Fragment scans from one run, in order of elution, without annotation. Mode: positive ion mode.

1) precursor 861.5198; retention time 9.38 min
mz,intensity
537.4181,100
519.4055,94
281.1747,52
313.2739,51
520.4077,34
207.1372,21
538.4194,20
171.1160,19
93.0678,10
314.2765,10
539.4252,10
282.1800,9
208.1381,9
189.0647,8
521.4194,7
449.2574,6
147.1136,6
450.2492,6
235.1656,6
133.1004,5
239.2433,5
161.1325,5
323.1944,5
531.1854,5
320.2222,5
567.2381,5
481.8387,4
575.2322,4

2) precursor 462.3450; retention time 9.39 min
mz,intensity
241.2162,100
242.2186,19
427.3021,12
245.1342,7
301.7537,7
428.3057,6
187.0972,5
459.7434,5
440.2155,5
83.0877,4
332.0613,4
241.1642,4
151.1491,4
158.0005,4
218.1950,4
227.0793,4
229.0116,4
425.8424,4
265.0659,4
83.0516,4
168.9874,4
183.1160,4
213.0520,4
215.1367,4
280.9115,3
95.0790,3
173.0931,3
260.2314,3

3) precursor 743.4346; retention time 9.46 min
mz,intensity
743.4391,100
465.2079,10
519.2958,6
542.3905,4
147.1256,2
350.8330,2
416.8542,2
541.3604,2
600.4978,2
380.2086,2
466.2109,2
91.0568,2
351.1859,2
603.5447,2
633.1157,2
281.1676,2
337.2949,2
308.2716,2
119.0829,2
306.2818,2
92.9347,2
161.1299,2
163.1410,2
177.0051,2
201.1561,2
277.9716,2
282.1840,2
354.6819,2

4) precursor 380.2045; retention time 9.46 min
mz,intensity
380.2040,100
299.1227,29
263.0926,12
358.1920,10
91.0397,10
281.1027,9
213.0721,8
300.0864,8
278.8687,8
201.0411,7
109.0772,7
229.0905,7
107.0874,6
225.0535,6
112.0623,6
258.9186,6
263.2066,6
281.1752,6
337.1055,6
182.9684,6
185.0454,6
190.1307,6
199.0779,6
264.1143,6
378.3041,6
313.1536,5
335.1849,5
279.1212,5

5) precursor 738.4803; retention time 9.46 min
mz,intensity
541.3903,100
559.3969,90
335.2577,82
542.4062,43
281.1666,39
560.4006,39
207.1430,38
465.2140,36
541.2694,25
282.1796,24
161.0959,22
336.2492,19
161.1395,19
518.9273,17
667.5809,16
121.1090,16
360.8009,15
609.7281,15
703.4600,15
621.2001,14
159.1210,14
219.0939,14
411.7371,14
487.0397,14
526.7432,13
715.9045,13
335.1922,13
493.3879,13

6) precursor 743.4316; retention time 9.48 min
mz,intensity
743.4362,100
599.5027,22
281.1873,17
465.2066,14
413.9984,13
458.7733,13
236.8510,13
529.3495,12
565.2142,12
464.9550,12
270.9232,11
352.9614,11
696.2931,11
101.0754,11
573.4855,11
514.0130,10
670.5346,10
161.0738,10
700.2000,10
331.2315,9
335.2516,9
338.1711,9
510.8841,9
734.5770,9
323.9981,9
337.1999,9
339.2853,9
680.6387,9

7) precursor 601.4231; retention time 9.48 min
mz,intensity
601.4205,100
583.4219,53
157.1017,48
119.0858,38
221.1567,35
169.1086,34
95.0853,29
133.1010,28
147.1179,25
237.1568,25
368.2908,25
599.3971,23
366.2417,23
233.1472,22
265.1942,22
145.0930,21
133.0702,21
158.1049,21
161.0943,21
171.1196,21
227.1443,21
246.1384,21
363.2091,20
97.0963,19
107.0847,19
321.2221,19
545.1502,18
209.1382,18

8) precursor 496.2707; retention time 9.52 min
mz,intensity
487.2693,100
487.7713,91
349.1767,20
101.0243,18
333.1927,18
334.1833,18
97.0268,17
351.1857,15
449.8971,13
190.0583,13
277.2184,13
488.2628,13
331.1632,12
89.0636,11
259.1191,11
81.0297,10
318.1782,10
364.2553,10
177.0179,10
323.0655,10
352.2564,10
335.1888,9
391.2045,9
138.9662,9
161.0298,9
161.9937,9
200.9520,9
471.8265,9

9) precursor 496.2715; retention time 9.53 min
mz,intensity
487.2691,100
487.7623,23
335.1906,22
333.1693,18
348.1185,17
496.2664,14
479.3924,14
488.2700,12
444.2310,10
319.7945,10
331.1663,10
317.1817,10
448.2462,10
352.1851,10
140.0687,9
454.2334,9
150.1019,9
256.8800,9
338.1787,9
131.0063,9
229.1518,9
486.5166,8
269.0789,8
85.0275,7
124.9906,7
148.1250,7
224.0473,7
349.1586,7

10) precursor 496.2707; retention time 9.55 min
mz,intensity
487.2659,100
487.7674,60
488.2710,23
414.2283,20
479.3945,18
277.2191,18
259.2068,16
317.1803,15
494.5608,15
107.0838,15
487.6627,14
273.0977,13
461.3604,13
335.1868,12
277.1175,11
475.2522,10
285.2730,10
81.0348,9
110.1049,9
267.1100,9
356.6610,9
493.7876,9
140.0297,8
233.9966,8
451.9293,8
131.0836,7
145.1009,7
203.0490,7

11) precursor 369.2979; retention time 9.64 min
mz,intensity
369.3014,100
323.8922,12
190.1633,11
358.2246,10
321.8689,9
367.2851,9
123.1167,8
185.0190,8
335.8335,8
363.8118,7
321.2401,7
142.0883,6
211.0067,6
257.0077,6
301.0948,6
317.1688,6
321.7731,5

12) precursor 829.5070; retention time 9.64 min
mz,intensity
829.5123,100
551.2837,12
519.3035,5
333.2094,5
744.4333,5
243.0828,5
825.9576,5
594.5342,4
827.2880,4
432.8679,4
214.0332,4
560.1977,4
331.1877,4
255.1606,4
331.2260,4
120.0876,3
147.1175,3
167.0007,3
213.1614,3
520.2991,3
185.1345,3
651.4503,3
187.1057,3
488.9164,3
627.8293,3
681.9949,3
125.0585,3
604.2920,3

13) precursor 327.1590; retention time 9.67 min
mz,intensity
327.1618,100
285.1158,35
271.0979,18
239.0665,15
325.2839,15
297.1153,15
241.0845,14
183.0843,14
101.0733,12
301.9921,12
235.9156,11
228.8950,10
281.1124,10
255.0651,9
270.0974,9
234.9007,8
241.0516,8
243.8837,8
253.0855,8
259.0948,8
301.8920,8
143.0835,7
256.0660,7
263.8914,7
243.1005,7
213.0554,6
153.0750,6
230.8572,6

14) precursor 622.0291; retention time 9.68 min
mz,intensity
622.0372,100
365.1537,11
553.6602,9
477.7422,8
477.9827,8
487.0140,8
549.2682,8
540.0355,8
550.2570,7
224.1250,7
243.9387,7
365.1125,7
192.0364,7
316.9475,7
155.0848,6
183.1249,6
366.9632,6
371.9650,6
455.9859,6
619.4330,6
283.2826,6
291.9352,6
430.3842,6
432.1987,6
433.9942,6
446.8393,6
466.8754,6
539.9900,6

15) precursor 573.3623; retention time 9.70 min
mz,intensity
241.2166,100
187.1003,39
373.1854,25
129.0529,12
528.5024,11
570.9127,11
427.1582,11
242.2212,11
374.2167,11
407.2000,11
168.1428,10
259.1047,10
427.2953,10
256.9223,10
463.1767,10
188.0960,9
503.3531,9
541.2112,8
433.0399,8
480.6712,8
90.9769,8
496.9398,8
83.0862,8
95.0845,8
528.0872,8
125.0622,7
548.7938,7
251.9845,6

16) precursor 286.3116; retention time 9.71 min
mz,intensity
286.3104,100
261.8920,34
233.8971,18
284.3345,17
221.8785,16
213.9443,16
113.0533,15
240.8784,13
253.0184,13
90.9796,12
241.0449,12
267.2704,12
252.9534,11
261.8115,11
123.9181,11
252.9045,11
259.8922,11
274.9895,11
221.1910,10
156.8879,10
84.9572,9
263.8790,9
228.8882,8
191.1757,6
218.9846,5

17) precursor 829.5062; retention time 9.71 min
mz,intensity
829.5065,100
825.9700,7
531.4019,7
519.2867,7
336.2608,4
466.6679,4
354.9241,3
507.4038,3
341.3035,3
368.2202,3
498.3198,3
313.2762,3
335.2585,3
189.1079,3
462.4613,3
520.3092,3
334.2028,3
384.2944,3
423.2387,3
695.8757,3
135.1170,2
149.0956,2
466.5428,2
506.3853,2
239.2429,2
332.2489,2
146.1035,2
731.3508,2

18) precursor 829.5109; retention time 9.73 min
mz,intensity
829.5090,100
335.2632,8
628.4711,8
507.4130,7
826.9861,7
519.2881,6
610.4620,6
127.0382,5
694.9796,5
519.2636,4
244.1642,4
611.4702,4
243.0892,4
772.5457,4
552.2827,3
665.4407,3
828.0032,3
827.4365,3
472.7605,3
549.3864,3
692.0242,3
133.0992,3
551.4257,3
568.2186,3
827.6724,3
484.2324,3
527.5992,3
283.2133,3

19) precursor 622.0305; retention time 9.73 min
mz,intensity
622.0250,100
561.0764,10
385.7634,10
400.9306,9
477.9743,9
613.9412,8
461.1747,8
581.9978,8
619.3652,8
199.1552,7
559.0261,7
174.0285,7
242.9831,7
368.1786,7
107.0477,7
287.8713,7
336.2979,7
337.1255,7
366.2472,7
415.9781,7
540.0221,6
227.9300,6
379.7766,6
401.6898,6
475.2148,6
97.0958,5
227.9832,5
547.2402,5

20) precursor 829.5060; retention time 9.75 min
mz,intensity
829.5056,100
629.4958,5
336.2572,4
551.2886,4
700.5908,4
506.7831,4
359.3874,4
397.2897,4
507.4217,4
825.9457,4
423.2367,4
531.4049,3
283.0995,3
348.2185,3
827.1749,3
359.7749,3
530.2306,3
591.3124,3
265.2165,3
132.0889,3
520.2916,3
425.1469,3
461.2897,3
470.6646,3
726.1669,3
811.9075,3
141.0685,3
263.8977,3

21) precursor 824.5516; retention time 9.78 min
mz,intensity
529.3892,100
335.2575,92
627.4613,61
349.2369,55
610.4523,55
609.4483,43
275.1906,31
551.2784,29
269.1694,26
530.3928,26
276.2076,23
628.4630,23
519.2921,22
515.3850,20
171.1014,18
628.4037,18
649.3922,17
255.1545,17
731.4406,17
772.5254,17
161.1362,15
520.3062,15
666.0345,15
771.5159,15
505.3744,15
545.3973,15
124.0828,14
821.3773,14

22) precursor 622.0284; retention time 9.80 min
mz,intensity
622.0285,100
540.0083,14
226.0010,10
250.9835,10
119.0831,9
357.8044,9
413.9820,8
492.2350,8
500.8926,8
561.6900,8
184.8858,7
250.9574,7
267.9735,7
292.9201,7
329.7541,7
504.7438,7
246.9215,6
270.9848,6
278.1149,6
338.9819,6
553.2722,6
601.4425,6
234.1418,6
271.9389,6
289.2177,6
330.1668,6
618.3386,6
207.9818,6

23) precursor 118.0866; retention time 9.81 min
mz,intensity
118.0844,100
96.9969,7
77.0447,6
76.9352,3

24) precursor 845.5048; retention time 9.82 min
mz,intensity
845.5021,100
759.4317,32
843.5144,10
491.3789,9
350.2494,8
519.2936,8
237.0389,8
609.4441,8
628.4633,8
523.3995,8
842.5586,8
336.1197,7
351.2499,7
578.3121,7
760.4423,7
470.2317,7
483.3729,7
120.0901,7
578.1317,7
633.3480,7
723.8687,6
383.1680,6
420.0205,6
216.1157,6
269.1690,6
357.9479,6
396.6718,6
581.3690,6

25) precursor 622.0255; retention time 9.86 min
mz,intensity
622.0214,100
337.1083,10
511.4174,9
267.9479,9
531.8058,9
601.4913,9
477.9826,8
86.9062,8
283.0072,8
503.5241,8
83.0110,8
247.0029,8
587.2643,8
184.8808,7
411.9741,7
441.2244,7
285.9471,7
287.9990,7
206.9168,7
145.1036,6
257.1887,6
349.2098,6
573.7044,6
258.1906,6
292.9225,6
558.0272,6
618.7938,6
113.0957,6

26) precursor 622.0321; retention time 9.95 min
mz,intensity
622.0306,100
540.0042,22
331.9447,21
337.0863,17
82.0293,13
475.2032,13
131.0840,12
490.8434,11
163.1072,11
298.0266,11
345.0794,11
375.9789,11
314.7900,10
398.7419,10
259.0955,10
274.9523,10
343.0584,10
477.9521,9
558.8839,9
378.1604,9
425.1620,9
274.9312,8
477.9820,8
273.1885,8
353.9497,8
433.8386,8
474.0363,8
482.3926,8

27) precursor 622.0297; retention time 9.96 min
mz,intensity
622.0255,100
619.2422,8
574.9459,8
616.2263,8
455.9986,7
117.9593,7
136.9766,7
248.9086,7
539.9991,7
324.0390,7
417.1148,7
489.2387,7
477.9580,6
495.4193,6
558.0255,6
287.9456,6
581.4724,6
145.1003,6
499.9362,6
548.8015,6
280.1111,6
370.9242,6
395.9604,6
246.9254,5
460.7158,5
461.2260,5
494.0178,5
607.1947,5

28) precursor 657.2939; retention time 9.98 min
mz,intensity
637.3044,100
654.3923,67
581.2450,39
638.3032,37
657.2907,37
611.2596,27
655.3881,21
582.2442,20
525.1838,15
584.2643,12
613.3011,12
393.0883,12
413.1751,11
337.0218,10
653.3873,9
583.2769,8
639.3056,8
581.1665,7
614.2948,7
423.2132,7
469.1183,7
637.4379,6
612.2431,6
313.1188,6
526.1874,6
253.1883,5
614.3431,5
147.1159,5

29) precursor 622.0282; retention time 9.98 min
mz,intensity
622.0306,100
540.0170,18
75.0488,12
493.2369,12
551.2971,11
248.9175,10
332.9335,10
228.9659,10
606.2770,10
476.2411,10
541.0400,9
428.2302,9
551.2399,9
199.1498,8
227.9945,8
291.2107,8
226.1456,8
353.2857,8
477.9373,8
480.1947,8
566.2503,8
508.7183,7
257.1541,7
448.1816,7
515.2308,7
521.2700,7
538.0201,7
187.0099,6

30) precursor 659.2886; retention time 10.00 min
mz,intensity
659.2944,100
639.2982,16
655.3961,8
460.3849,8
393.0884,7
584.2638,7
583.2906,6
656.4148,6
611.2966,6
511.2225,6
657.2835,5
160.0287,5
569.2859,5
542.2495,5
613.2936,5
303.1782,5
151.1531,4
296.2918,4
525.2565,4
657.0959,4
227.9029,4
543.2477,4
332.1644,4
640.3188,4
164.0233,4
559.2740,4
149.1253,4
354.1249,4

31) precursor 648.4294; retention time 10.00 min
mz,intensity
241.2187,100
633.2676,43
573.2537,31
427.3015,29
187.0954,22
601.2504,17
373.1951,16
613.4041,15
574.2484,15
413.1798,14
245.1331,13
95.0883,11
431.2288,11
227.0983,10
432.2300,9
471.2073,8
409.2562,8
487.2268,8
634.2762,8
169.0903,7
499.2136,7
453.2213,7
486.2039,6
253.0794,6
165.1677,5
267.1359,5
635.2616,5
246.1167,5

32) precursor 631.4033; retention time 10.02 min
mz,intensity
241.2157,100
245.1383,44
431.2318,22
427.3075,16
613.3975,12
373.1910,12
242.2168,12
169.0838,9
428.3027,9
111.0425,8
246.1393,8
614.3944,7
243.2177,5
615.3834,5
584.9238,5
428.3993,4
187.0974,4
427.1673,4
374.1772,4
615.4128,4
393.0921,4
245.0996,3
514.5967,3
525.1830,3
147.0620,3
489.6783,3
613.3307,3
241.1124,3

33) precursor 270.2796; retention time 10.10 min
mz,intensity
270.2773,100
125.1316,12
200.0210,9
85.0891,8
121.0997,8
240.8833,7
123.1184,7
227.1202,6
241.9163,6
196.1679,6
257.0798,6
212.9446,5
172.0628,5

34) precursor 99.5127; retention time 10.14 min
mz,intensity
89.0030,100
88.0033,96
78.9983,62
98.0093,58
97.0096,57
90.9485,53

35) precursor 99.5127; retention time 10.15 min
mz,intensity
98.0051,100
96.0098,55
74.9390,36
92.9451,30

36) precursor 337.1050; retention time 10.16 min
mz,intensity
337.1026,100
335.2493,13
335.1274,7
147.0757,7
143.9723,6
201.1629,6
251.9194,6
318.2873,5
308.8968,4
335.1889,4
331.2120,4
297.3192,4
238.9170,3

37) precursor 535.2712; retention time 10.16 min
mz,intensity
535.2731,100
447.2154,11
433.2029,8
448.2453,4
507.2655,4
406.2131,4
462.2419,4
419.2292,3
435.2549,3
434.2495,3
107.9603,3
405.2101,3
503.1335,3
448.2157,2
420.2199,2
260.9485,2
296.9077,2
437.2498,2
184.8873,2
330.1917,2
354.2509,2
390.9655,2
439.2561,2
341.1878,2
522.1772,2
338.8433,2
366.1704,2
509.2303,2

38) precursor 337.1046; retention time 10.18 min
mz,intensity
337.1053,100
310.8396,10
111.0801,7
274.8447,6
298.8730,6
195.2157,5
335.2742,5
297.9717,5
335.3647,5
117.0474,5
275.9084,5
299.2548,4
302.8604,4
332.2149,4
313.8892,4
335.3094,4
294.1011,3
298.9989,3

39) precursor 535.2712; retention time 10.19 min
mz,intensity
535.2642,100
447.2210,19
435.2535,17
507.2812,17
433.1982,12
434.2501,9
506.2358,8
371.0977,8
405.2044,8
419.2197,8
287.0210,7
448.2151,7
299.0615,7
406.2155,6
356.0660,6
508.2906,6
420.2326,6
465.9124,6
114.9846,5
227.0387,5
517.3475,5
149.0460,5
255.1498,5
375.1514,5
285.0050,5
296.8426,5
372.0849,5
118.0359,5

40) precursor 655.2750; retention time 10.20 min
mz,intensity
655.2742,100
581.2368,28
611.2875,22
495.2381,20
449.2255,19
551.2674,17
496.2380,14
568.2670,13
436.2247,12
523.2635,11
524.2753,10
435.2211,9
477.2289,9
494.2309,8
421.1924,8
609.2434,8
507.2666,7
523.2120,7
479.2024,7
582.2500,7
494.1873,7
336.1815,7
433.1929,7
451.2165,6
612.2880,6
461.1926,6
522.2249,6
338.1092,6

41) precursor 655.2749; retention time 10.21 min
mz,intensity
655.2814,100
495.2381,30
581.2434,26
496.2583,15
465.2102,13
568.2728,13
449.2269,11
525.0958,11
566.2682,11
301.1145,11
609.2473,11
609.2216,10
653.2960,10
524.2717,10
634.3127,10
340.9458,9
565.2413,9
338.8354,9
435.2195,9
551.2567,8
604.2771,8
567.2243,8
341.4159,8
376.1425,8
522.2090,8
525.2906,8
635.4254,8
274.1380,7

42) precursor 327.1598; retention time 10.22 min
mz,intensity
327.1577,100
261.9009,22
297.1116,17
239.0701,17
279.9123,14
239.0440,14
203.0390,13
253.0869,11
210.8812,10
284.2921,9
263.9099,9
124.1229,9
241.0615,8
256.0636,8
259.0916,8
254.9543,8
232.8634,7
267.1332,7
302.8650,7
225.0885,6
229.0891,6
254.8334,6
173.0437,6
204.1467,6
264.0462,6
110.0674,6
208.0467,6
298.1134,6

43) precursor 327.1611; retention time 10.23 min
mz,intensity
327.1568,100
284.2909,52
271.0950,46
297.1110,34
279.9023,33
239.0655,31
261.8987,28
285.1110,21
241.0855,15
183.0761,10
169.1037,9
235.8908,9
263.8854,9
286.3133,9
303.9185,9
312.1295,9
286.8790,8
230.8460,8
171.0833,7
251.9135,7
225.0899,7
242.0931,7
252.9088,7
262.8704,7
306.0404,7
210.0683,7
248.0546,7
281.0780,7

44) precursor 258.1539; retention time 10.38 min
mz,intensity
229.0525,100
217.1494,59
217.0514,52
226.1479,46
205.0499,31
227.0729,29
235.9003,29
81.0704,27
217.2397,26
130.9988,24
217.0789,24
171.0728,23
179.9637,23
144.9870,22
173.0584,22
213.0578,22
251.9089,22
256.2690,22
144.0837,22
189.0538,21
210.9157,21
220.8856,21
242.0986,21
154.9329,20
238.1279,20
149.0161,19
203.0367,19
215.0310,19

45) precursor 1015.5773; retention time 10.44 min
mz,intensity
657.2675,100
658.2734,39
659.2771,11

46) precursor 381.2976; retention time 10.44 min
mz,intensity
381.3026,100
313.1436,17
109.0994,12
379.2879,10
98.9842,8
360.8809,8
193.0207,7
89.0584,6
215.0725,6
81.0695,6
257.0797,6
352.3858,6
155.0117,6
167.0858,6
236.0441,5
287.1385,5
258.0738,5
374.7741,5
363.2975,5
127.1116,5
162.9907,5
95.0845,4
258.8503,4
343.1984,4
274.8319,4
333.8773,4
153.0872,4
169.8913,3

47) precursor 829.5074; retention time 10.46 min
mz,intensity
743.4338,100
744.4344,54
829.5153,50
519.2905,20
465.2122,12
335.2564,12
336.2549,9
811.5106,8
827.9615,7
825.9611,7
812.4998,7
281.1776,6
315.1932,6
783.4587,5
745.4404,5
613.4641,5
743.3263,5
497.2995,5
552.2853,4
827.6067,4
334.2437,4
661.3768,4
498.3233,4
808.4124,4
731.7578,4
732.4316,4
145.0671,4
269.1810,4

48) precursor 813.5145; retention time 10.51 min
mz,intensity
813.5145,100
612.4722,6
519.2926,5
535.2926,5
613.4713,4
335.2577,2
260.2097,2
336.2667,2
121.1009,2
520.2972,2
243.0838,1
521.3110,1
591.3157,1
536.3055,1
245.1436,1
549.2667,1
594.4597,1
611.4639,1
334.2427,1
427.3233,1
497.3096,1
743.4271,1
429.2273,1
811.4753,1
587.4725,1
716.8485,1
333.2533,1
613.7125,1

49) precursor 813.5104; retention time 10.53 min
mz,intensity
813.5143,100
535.2861,11
519.2996,8
336.2621,6
612.4666,6
536.2889,5
333.2404,5
613.4806,4
705.0239,3
675.4038,3
187.0936,3
243.0825,3
335.2529,2
553.2689,2
743.4341,2
107.0845,2
315.1078,2
768.3835,2
317.0491,2
422.2059,2
498.2142,2
724.4990,2
107.9733,2
133.1006,2
271.2323,2
419.2758,2
520.4127,2
534.2068,2

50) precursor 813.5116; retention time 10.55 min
mz,intensity
813.5134,100
612.4733,14
811.4846,7
241.2114,7
809.5470,7
259.2010,6
133.1036,6
613.4799,6
750.9352,6
602.1026,6
769.0808,6
431.7179,5
524.7657,5
677.4893,5
187.0968,5
509.2416,5
596.6859,5
739.4836,5
243.0816,5
337.2726,5
355.1674,5
480.9331,5
614.7081,5
623.5882,5
633.3784,5
162.9056,5
590.2770,5
642.0057,5

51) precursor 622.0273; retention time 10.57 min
mz,intensity
622.0264,100
329.9588,12
334.9543,10
456.0017,10
540.0002,10
279.9865,9
140.9742,8
270.0077,8
289.9355,8
477.9799,8
162.9058,7
442.8711,7
494.1948,7
430.0121,7
150.0250,7
311.9445,7
262.0112,7
282.9101,7
365.1503,7
605.2046,7
331.0144,6
548.0478,6
603.7046,6
247.9296,6
265.9473,6
489.7289,6
213.9008,6
243.9400,6

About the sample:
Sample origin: Citrus sinensis
Acquired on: maXis 4G
Preparation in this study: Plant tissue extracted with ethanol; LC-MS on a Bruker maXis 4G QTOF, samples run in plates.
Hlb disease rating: 2.5
Genotype: rootstock: Swingle
Material: Leaf
Strain: Valencia
Health: Unclassified
Study: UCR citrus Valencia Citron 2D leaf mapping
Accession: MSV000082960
